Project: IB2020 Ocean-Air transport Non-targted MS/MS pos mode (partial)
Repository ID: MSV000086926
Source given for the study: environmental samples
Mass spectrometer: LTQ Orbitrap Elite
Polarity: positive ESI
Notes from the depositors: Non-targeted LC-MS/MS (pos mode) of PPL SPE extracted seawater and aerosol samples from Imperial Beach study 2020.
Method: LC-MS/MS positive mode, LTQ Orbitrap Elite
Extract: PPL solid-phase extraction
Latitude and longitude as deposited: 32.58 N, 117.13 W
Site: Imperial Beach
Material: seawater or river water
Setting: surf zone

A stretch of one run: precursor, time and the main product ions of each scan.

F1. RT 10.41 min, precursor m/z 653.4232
          m/z интенсивность
      375.198             1
      455.164             1
      575.410             1
      653.421           100

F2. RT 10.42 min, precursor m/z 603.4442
          m/z интенсивность
      603.443           100

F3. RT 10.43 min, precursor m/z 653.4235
          m/z интенсивность
      455.163             1
      575.411             2
      653.421           100

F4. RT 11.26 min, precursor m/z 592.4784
          m/z интенсивность
       80.919             7
       80.922             6
       82.957             6
      157.036             6
      165.047             8
      225.921             7
      261.183             7
      337.309           100
      371.255             7
      372.237             7
      399.457             7
      432.268             8
      520.649             8
      526.815             9
      574.711             7
      575.455             7

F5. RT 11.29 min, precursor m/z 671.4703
          m/z интенсивность
      471.290             1
      671.468           100

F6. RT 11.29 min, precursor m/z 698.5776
          m/z интенсивность
       68.045            38
       71.086            90
       76.050            42
       85.101           100
       86.071            34
       96.893            37
      122.028            36
      227.200            38
      263.855            37
      322.926            35
      338.969            39
      361.017            38
      374.976            36
      406.035            43
      470.836            35
      497.331            52
      511.147            46
      543.858            34
      555.479            43

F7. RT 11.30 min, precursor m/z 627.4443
          m/z интенсивность
      427.266             1
      627.442           100

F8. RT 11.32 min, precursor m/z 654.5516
          m/z интенсивность
       71.085            75
       72.073            73
       85.101           100
      101.035            79
      102.968            70
      107.146            93
      112.029            59
      113.102            67
      115.029            71
      185.081            65
      217.781            63
      364.829            71
      392.161            71
      426.678            75
      444.325            75
      465.089            95

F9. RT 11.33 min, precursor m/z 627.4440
          m/z интенсивность
      627.442           100

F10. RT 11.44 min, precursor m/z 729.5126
          m/z интенсивность
      529.332             1
      729.509           100

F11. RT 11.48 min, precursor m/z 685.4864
          m/z интенсивность
      485.306             1
      685.484           100

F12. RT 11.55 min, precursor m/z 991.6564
          m/z интенсивность
       83.901             4
      118.841             2
      193.144             2
      258.786             2
      332.829             2
      371.053             2
      486.532             2
      841.837             2
      913.651             2
      991.651           100
